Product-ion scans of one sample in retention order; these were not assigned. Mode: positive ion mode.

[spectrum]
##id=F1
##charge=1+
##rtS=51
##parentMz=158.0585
     Peak  Peak m/z    I(rel)
        1    51.012     1.000
        2    77.024     0.586
        3    75.008     0.133
        4    63.010     0.126
        5    74.001     0.120
        6    50.005     0.092
        7    52.018     0.067
        8    76.014     0.063
        9    65.026     0.062
       10    78.027     0.059
       11   103.026     0.052
       12    78.035     0.043

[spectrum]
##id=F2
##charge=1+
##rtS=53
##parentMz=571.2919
     Peak  Peak m/z    I(rel)
        1   359.087     1.000
        2   455.145     0.729
        3   179.055     0.641
        4   237.068     0.627
        5   411.135     0.589
        6   339.127     0.584
        7   296.095     0.550
        8   321.114     0.482
        9   322.110     0.476
       10   349.113     0.452
       11   438.142     0.441
       12   209.018     0.434
       13   350.095     0.420
       14   282.075     0.408
       15    94.005     0.406
       16   412.111     0.381
       17   181.059     0.362
       18   437.147     0.353
       19   223.056     0.329
       20   136.043     0.312
       21   326.153     0.309
       22    69.019     0.305
       23   323.104     0.294
       24   112.021     0.291
       25   149.036     0.274
       26   123.039     0.273
       27    68.981     0.264
       28   161.072     0.264

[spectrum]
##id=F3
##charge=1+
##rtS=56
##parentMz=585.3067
     Peak  Peak m/z    I(rel)
        1   321.183     1.000
        2   278.145     0.575
        3   349.179     0.566
        4   339.190     0.566
        5   545.598     0.501
        6   366.193     0.499
        7   296.150     0.491
        8   210.104     0.470
        9    55.052     0.411
       10   455.245     0.373
       11   254.146     0.369
       12   282.145     0.360
       13   255.127     0.349
       14   309.160     0.335
       15   370.181     0.316
       16   155.023     0.315
       17   166.083     0.303
       18   193.094     0.296
       19   470.233     0.289
       20   322.176     0.285
       21   308.160     0.278
       22   219.041     0.278
       23   223.079     0.275
       24   435.201     0.264
       25   339.219     0.262
       26   242.099     0.261
       27   304.165     0.258
       28   264.130     0.248

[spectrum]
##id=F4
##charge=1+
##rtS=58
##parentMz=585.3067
     Peak  Peak m/z    I(rel)
        1   322.171     1.000
        2   339.210     0.973
        3   237.120     0.750
        4   367.189     0.559
        5    69.036     0.532
        6   264.168     0.481
        7    53.035     0.475
        8   254.149     0.468
        9   236.140     0.460
       10   393.219     0.445
       11   469.264     0.438
       12   134.055     0.393
       13   306.151     0.385
       14   349.188     0.383
       15   278.148     0.381
       16   220.124     0.372
       17   350.162     0.365
       18   267.144     0.357
       19   296.162     0.338
       20   332.152     0.337
       21   351.189     0.320
       22   455.248     0.317
       23   331.173     0.312
       24   151.081     0.299
       25   110.096     0.294
       26   359.205     0.291
       27   140.066     0.287
       28   309.934     0.279

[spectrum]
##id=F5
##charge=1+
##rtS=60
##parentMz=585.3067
     Peak  Peak m/z    I(rel)
        1   296.152     1.000
        2   339.205     0.978
        3   324.142     0.719
        4   409.204     0.702
        5   125.102     0.664
        6   407.208     0.656
        7   252.125     0.650
        8   282.127     0.647
        9   151.093     0.631
       10   322.183     0.619
       11   239.044     0.615
       12   367.201     0.585
       13   236.132     0.582
       14   137.044     0.562
       15   254.139     0.531
       16   240.165     0.511
       17   354.151     0.510
       18   162.094     0.508
       19   210.106     0.501
       20   153.062     0.498
       21    95.083     0.431
       22   368.163     0.404
       23   347.191     0.402
       24   166.950     0.397
       25   195.066     0.385
       26   140.064     0.384
       27   322.166     0.383
       28   264.130     0.378

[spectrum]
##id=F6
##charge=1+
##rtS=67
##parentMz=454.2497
     Peak  Peak m/z    I(rel)
        1   136.022     1.000
        2   130.029     0.742
        3    92.022     0.731
        4    70.046     0.601
        5   108.022     0.563
        6    60.038     0.498
        7   202.017     0.338
        8   124.013     0.286
        9   125.980     0.258
       10   152.012     0.256
       11   120.045     0.241
       12    94.037     0.224
       13   108.993     0.222
       14   348.988     0.174
       15    82.935     0.172
       16   169.025     0.169
       17   142.018     0.160
       18   209.020     0.154
       19    95.039     0.121
       20   136.046     0.080

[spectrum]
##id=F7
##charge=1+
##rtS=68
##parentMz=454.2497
     Peak  Peak m/z    I(rel)
        1   217.068     1.000
        2   113.082     0.968
        3   117.058     0.911
        4   159.041     0.866
        5    94.053     0.809
        6    93.045     0.780
        7   110.960     0.753
        8    67.043     0.710
        9   290.048     0.693
       10    68.003     0.594
       11   200.041     0.558
       12    96.033     0.546
       13   130.054     0.524
       14   172.055     0.501
       15   181.056     0.435
       16    72.070     0.429
       17   160.063     0.417
       18   253.128     0.402
       19   184.040     0.356
       20    77.031     0.324
       21   209.092     0.221
       22   248.084     0.167
       23   244.046     0.149
       24    93.971     0.055

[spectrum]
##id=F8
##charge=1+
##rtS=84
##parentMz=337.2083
     Peak  Peak m/z    I(rel)
        1   131.030     1.000
        2   190.028     0.618
        3    89.010     0.594
        4    55.039     0.493
        5   143.045     0.392
        6   106.047     0.340
        7   217.009     0.312
        8    84.057     0.249
        9   205.026     0.231
       10   102.017     0.217
       11   154.009     0.208
       12   196.008     0.157
       13   206.035     0.154
       14    91.030     0.133
       15   232.023     0.120
       16   180.018     0.041

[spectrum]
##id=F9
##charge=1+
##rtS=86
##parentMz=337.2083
     Peak  Peak m/z    I(rel)
        1    57.077     1.000
        2   147.040     0.832
        3   128.047     0.684
        4   233.106     0.653
        5   196.079     0.504
        6    97.062     0.482
        7   192.076     0.461
        8   131.075     0.201

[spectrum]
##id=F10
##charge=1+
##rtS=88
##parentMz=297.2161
     Peak  Peak m/z    I(rel)
        1   130.056     1.000
        2    57.063     0.657
        3   103.045     0.485
        4    77.031     0.438
        5    67.047     0.304
        6    56.041     0.252
        7    51.015     0.193
        8    65.030     0.190
        9    58.068     0.169
       10    68.043     0.122
       11   134.082     0.120
       12    84.071     0.120
       13   105.013     0.119
       14   114.030     0.110
       15    58.021     0.108
       16   128.041     0.107
       17   101.028     0.104
       18   115.040     0.102
       19    94.059     0.093
       20   137.059     0.078
       21    70.055     0.076
       22    85.075     0.066
       23   238.122     0.065
       24   102.036     0.062
       25   134.057     0.058
       26   111.075     0.058
       27   159.074     0.057
       28   104.046     0.055

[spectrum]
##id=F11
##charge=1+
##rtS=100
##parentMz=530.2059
     Peak  Peak m/z    I(rel)
        1    86.095     1.000
        2    88.077     0.800
        3   185.072     0.792
        4   121.084     0.784
        5   152.102     0.756
        6   226.091     0.671
        7   281.091     0.646
        8   422.685     0.573
        9   240.061     0.571
       10   200.076     0.550
       11   262.117     0.525
       12   384.161     0.506
       13   107.012     0.491
       14   172.073     0.476
       15   176.980     0.473
       16   235.122     0.464
       17   195.059     0.446
       18   139.062     0.444
       19   174.049     0.441
       20    97.022     0.440
       21   125.026     0.433
       22   184.106     0.423
       23   120.043     0.417
       24   174.015     0.396
       25   303.141     0.395
       26   195.007     0.389
       27   135.082     0.389
       28   212.112     0.388

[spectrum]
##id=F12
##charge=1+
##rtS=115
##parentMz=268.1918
     Peak  Peak m/z    I(rel)
        1   167.052     1.000
        2    77.029     0.620
        3    91.044     0.552
        4    80.040     0.354
        5   118.052     0.336
        6   107.045     0.294
        7   166.045     0.277
        8   168.062     0.255
        9   117.041     0.224
       10   128.044     0.217
       11    66.039     0.196
       12   139.035     0.174
       13   119.052     0.151
       14    93.042     0.141
       15   154.046     0.123
       16    65.031     0.122
       17   156.058     0.121
       18    53.032     0.116
       19   130.055     0.115
       20   129.053     0.112
       21   169.060     0.104
       22    79.048     0.098
       23   182.071     0.097
       24   116.049     0.092
       25   195.063     0.083
       26    51.017     0.077
       27   180.054     0.075
       28   140.034     0.071

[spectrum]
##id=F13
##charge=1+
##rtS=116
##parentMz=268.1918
     Peak  Peak m/z    I(rel)
        1   167.052     1.000
        2    80.040     0.796
        3    77.028     0.763
        4   168.061     0.703
        5   118.052     0.683
        6    91.042     0.537
        7    66.038     0.336
        8    65.030     0.296
        9   106.053     0.266
       10    93.045     0.253
       11   115.039     0.229
       12   107.048     0.216
       13   181.052     0.207
       14    81.045     0.198
       15   129.051     0.196
       16   140.041     0.183
       17   105.035     0.175
       18    53.031     0.154
       19   128.088     0.134
       20    51.016     0.133
       21   119.056     0.132
       22    89.029     0.130
       23   169.063     0.129
       24   192.051     0.122
       25   181.070     0.121
       26   166.044     0.118
       27   139.037     0.108
       28   154.045     0.108

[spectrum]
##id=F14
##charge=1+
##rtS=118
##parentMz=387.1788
     Peak  Peak m/z    I(rel)
        1   105.057     1.000
        2    79.044     0.391
        3    77.029     0.372
        4   103.042     0.166
        5   106.063     0.069
        6    78.031     0.065
        7    91.043     0.044
        8   104.044     0.041

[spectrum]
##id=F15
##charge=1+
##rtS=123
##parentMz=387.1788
     Peak  Peak m/z    I(rel)
        1   105.058     1.000
        2    77.031     0.500
        3    79.045     0.381
        4   103.041     0.241
        5   106.061     0.091
        6    91.046     0.047
        7    51.016     0.046

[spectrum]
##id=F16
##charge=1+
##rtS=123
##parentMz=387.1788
     Peak  Peak m/z    I(rel)
        1   105.058     1.000
        2    77.029     0.578
        3    79.045     0.414
        4   103.042     0.162
        5    91.045     0.059
        6    53.032     0.048
        7   106.061     0.041

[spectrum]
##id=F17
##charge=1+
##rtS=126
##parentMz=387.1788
     Peak  Peak m/z    I(rel)
        1   105.058     1.000
        2    79.045     0.405
        3    77.030     0.326
        4   103.042     0.202
        5   106.061     0.135
        6    51.016     0.080
        7    91.042     0.072

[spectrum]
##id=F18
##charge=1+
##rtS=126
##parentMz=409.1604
     Peak  Peak m/z    I(rel)
        1   168.058     1.000
        2   140.033     0.907
        3   105.054     0.759
        4    91.043     0.755
        5   120.036     0.637
        6   173.094     0.510
        7   169.070     0.439
        8   117.038     0.304
        9   145.060     0.294
       10   195.067     0.270
       11    80.007     0.237
       12   115.034     0.229
       13   197.091     0.224
       14   167.033     0.221
       15    95.036     0.218
       16   206.069     0.215
       17   169.048     0.185
       18    92.039     0.158
       19   167.049     0.147
       20   307.082     0.127
       21   165.047     0.111
       22   196.102     0.110
       23   102.950     0.079
       24   107.080     0.050

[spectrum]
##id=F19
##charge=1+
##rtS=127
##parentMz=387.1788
     Peak  Peak m/z    I(rel)
        1   105.058     1.000
        2    77.030     0.492
        3    79.046     0.454
        4   103.042     0.275
        5   106.062     0.127
        6    91.044     0.048

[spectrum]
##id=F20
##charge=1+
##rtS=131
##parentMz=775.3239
     Peak  Peak m/z    I(rel)
        1   225.119     1.000
        2   168.098     0.474
        3   269.145     0.140
        4   347.061     0.134
        5   362.069     0.133
        6   193.095     0.131
        7   226.125     0.128
        8   535.180     0.125
        9   346.076     0.125
       10   536.175     0.119
       11    67.053     0.108
       12   316.065     0.108
       13   333.052     0.101
       14   361.062     0.098
       15   390.097     0.093
       16    72.063     0.093
       17   561.182     0.088
       18   127.086     0.086
       19   709.692     0.085
       20   289.049     0.078
       21   517.181     0.074
       22   363.072     0.073
       23    83.084     0.073
       24   332.059     0.067
       25   112.078     0.065
       26   390.058     0.063
       27   141.101     0.063
       28   557.198     0.063

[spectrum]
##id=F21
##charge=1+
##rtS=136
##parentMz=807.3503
     Peak  Peak m/z    I(rel)
        1   517.172     1.000
        2   225.117     0.411
        3   518.170     0.370
        4   168.098     0.282
        5   546.200     0.214
        6   144.101     0.188
        7   547.188     0.183
        8   543.179     0.175
        9   572.208     0.161
       10   317.068     0.151
       11   269.145     0.146
       12   358.094     0.131
       13   316.057     0.130
       14   401.117     0.127
       15   531.180     0.119
       16   491.187     0.119
       17   372.057     0.114
       18   193.090     0.111
       19   267.068     0.104
       20   333.054     0.102
       21   529.181     0.097
       22   329.068     0.094
       23   561.174     0.093
       24   590.209     0.089
       25   388.080     0.089
       26   545.182     0.085
       27   344.074     0.085
       28   589.199     0.081

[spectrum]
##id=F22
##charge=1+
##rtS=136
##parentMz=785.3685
     Peak  Peak m/z    I(rel)
        1   366.104     1.000
        2   293.055     0.592
        3   348.094     0.468
        4   322.079     0.285
        5   321.071     0.223
        6   367.107     0.196
        7   294.054     0.173
        8   349.098     0.157
        9   294.086     0.144
       10   337.079     0.124
       11   295.075     0.112
       12   323.082     0.091
       13   376.089     0.077
       14    86.094     0.062
       15   306.083     0.059
       16   394.120     0.059
       17   395.126     0.056
       18   350.108     0.054
       19   396.124     0.051
       20   144.099     0.049
       21   320.099     0.044
       22   311.066     0.042

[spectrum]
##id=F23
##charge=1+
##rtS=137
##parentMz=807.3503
     Peak  Peak m/z    I(rel)
        1   517.167     1.000
        2   168.099     0.602
        3   225.120     0.450
        4   518.173     0.426
        5   316.068     0.255
        6   590.203     0.199
        7   543.179     0.189
        8   546.192     0.159
        9   530.193     0.138
       10   531.172     0.134
       11   373.084     0.124
       12   417.109     0.124
       13   317.064     0.123
       14   289.059     0.118
       15   544.180     0.107
       16   344.065     0.103
       17   518.231     0.102
       18   112.074     0.101
       19   531.191     0.101
       20   290.055     0.098
       21   547.185     0.090
       22   100.111     0.089
       23   269.145     0.089
       24   306.076     0.087
       25   345.095     0.087
       26   399.104     0.086
       27   318.078     0.083
       28   356.100     0.083

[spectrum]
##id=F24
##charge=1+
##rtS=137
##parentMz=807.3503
     Peak  Peak m/z    I(rel)
        1   517.166     1.000
        2   225.115     0.434
        3   168.100     0.382
        4   518.166     0.350
        5   546.195     0.325
        6   546.227     0.187
        7   358.103     0.150
        8   319.088     0.149
        9   519.160     0.145
       10   516.170     0.143
       11   547.198     0.139
       12   193.093     0.136
       13   545.189     0.134
       14   531.166     0.126
       15   318.078     0.125
       16   246.042     0.118
       17   226.124     0.116
       18   491.177     0.113
       19   388.087     0.111
       20   146.115     0.105
       21   144.097     0.102
       22   316.070     0.100
       23   351.063     0.100
       24   543.178     0.097
       25   352.049     0.096
       26   418.117     0.095
       27   330.074     0.094
       28   307.067     0.093

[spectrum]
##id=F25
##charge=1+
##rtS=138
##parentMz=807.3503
     Peak  Peak m/z    I(rel)
        1   517.162     1.000
        2   517.188     0.868
        3   546.187     0.665
        4   168.096     0.574
        5   518.171     0.542
        6   225.120     0.335
        7   519.161     0.318
        8   518.202     0.304
        9   144.100     0.247
       10   193.090     0.217
       11   545.174     0.202
       12   362.072     0.202
       13   590.222     0.195
       14   530.173     0.183
       15   287.076     0.160
       16   543.168     0.152
       17   191.109     0.150
       18   412.113     0.149
       19   158.113     0.148
       20   281.117     0.144
       21   531.173     0.141
       22   385.279     0.141
       23   183.047     0.131
       24   347.397     0.130
       25   544.179     0.129
       26   278.066     0.128
       27   372.051     0.127
       28   398.131     0.126

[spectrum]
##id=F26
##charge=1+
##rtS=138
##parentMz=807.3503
     Peak  Peak m/z    I(rel)
        1   517.171     1.000
        2   518.168     0.521
        3   225.120     0.423
        4    84.040     0.221
        5   546.184     0.217
        6   146.111     0.202
        7   269.144     0.191
        8    86.092     0.190
        9   543.183     0.185
       10   532.186     0.177
       11   531.189     0.174
       12   168.101     0.174
       13   589.210     0.164
       14   140.105     0.161
       15   547.178     0.144
       16   110.064     0.142
       17   316.072     0.129
       18   498.174     0.128
       19   325.002     0.125
       20   518.206     0.125
       21   486.175     0.112
       22   530.168     0.111
       23   572.197     0.109
       24   226.118     0.109
       25   251.128     0.106
       26   423.164     0.106
       27   604.217     0.103
       28   459.156     0.102

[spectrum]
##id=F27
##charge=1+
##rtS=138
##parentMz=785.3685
     Peak  Peak m/z    I(rel)
        1   366.105     1.000
        2   293.050     0.899
        3   348.090     0.524
        4   322.074     0.489
        5   294.089     0.285
        6   557.190     0.203
        7   349.095     0.193
        8   321.072     0.163
        9   295.071     0.159
       10   367.105     0.153
       11   394.111     0.151
       12   294.056     0.135
       13    86.097     0.124
       14   309.082     0.116
       15   337.077     0.101
       16   305.131     0.080
       17   361.025     0.077
       18   154.083     0.072
       19   320.094     0.068
       20   267.073     0.067
       21   351.171     0.066
       22   323.077     0.065
       23   124.995     0.063
       24   311.064     0.063
       25   347.105     0.062
       26   123.053     0.061
       27   185.077     0.060
       28   351.104     0.058

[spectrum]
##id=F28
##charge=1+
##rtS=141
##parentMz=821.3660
     Peak  Peak m/z    I(rel)
        1   531.179     1.000
        2   517.185     0.924
        3   517.158     0.853
        4   225.118     0.771
        5   531.206     0.747
        6   546.191     0.516
        7   532.207     0.464
        8   518.160     0.425
        9   168.099     0.408
       10   239.138     0.407
       11   532.177     0.404
       12   560.205     0.360
       13   317.073     0.327
       14   543.171     0.316
       15   545.211     0.285
       16   182.114     0.276
       17    89.059     0.249
       18   316.068     0.245
       19   345.092     0.239
       20   363.143     0.236
       21   473.170     0.229
       22   533.185     0.229
       23   574.207     0.228
       24   260.128     0.219
       25   333.038     0.210
       26   518.201     0.208
       27   226.123     0.205
       28   545.181     0.195

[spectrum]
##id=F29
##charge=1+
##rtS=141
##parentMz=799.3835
     Peak  Peak m/z    I(rel)
        1   366.106     1.000
        2   293.052     0.689
        3   348.096     0.583
        4   322.080     0.313
        5   367.106     0.282
        6   311.062     0.150
        7   294.084     0.149
        8   321.073     0.144
        9   394.118     0.136
       10   337.080     0.125
       11   294.054     0.111
       12   349.093     0.106
       13   350.109     0.103
       14   295.068     0.098
       15   376.087     0.088
       16   323.082     0.076
       17    86.095     0.054
       18   324.080     0.053
       19   368.107     0.051
       20   309.092     0.051
       21   280.080     0.046
       22   339.089     0.046
       23   338.105     0.045
       24   377.118     0.044
       25   114.089     0.043
       26   268.071     0.041
       27   142.122     0.041

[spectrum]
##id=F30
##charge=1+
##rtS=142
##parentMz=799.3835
     Peak  Peak m/z    I(rel)
        1   366.069     1.000
        2   293.026     0.680
        3   348.055     0.457
        4   367.069     0.441
        5   322.044     0.333
        6   295.040     0.220
        7   321.040     0.209
        8   294.052     0.191
        9   323.052     0.166
       10   394.077     0.156
       11   350.074     0.139
       12   294.024     0.133
       13   337.044     0.124
       14    86.084     0.111
       15   311.035     0.099
       16   395.091     0.083
       17   376.058     0.082
       18   322.078     0.077
       19   152.092     0.067
       20   349.063     0.065
       21   352.082     0.058
       22   338.074     0.057
       23   310.058     0.054
       24   423.077     0.054
       25   338.047     0.050
       26   333.056     0.050
       27   307.052     0.050
       28   309.052     0.049

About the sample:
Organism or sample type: Antarctic bacteria
Mass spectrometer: Agilent QTOF
Medium: IMA
Title: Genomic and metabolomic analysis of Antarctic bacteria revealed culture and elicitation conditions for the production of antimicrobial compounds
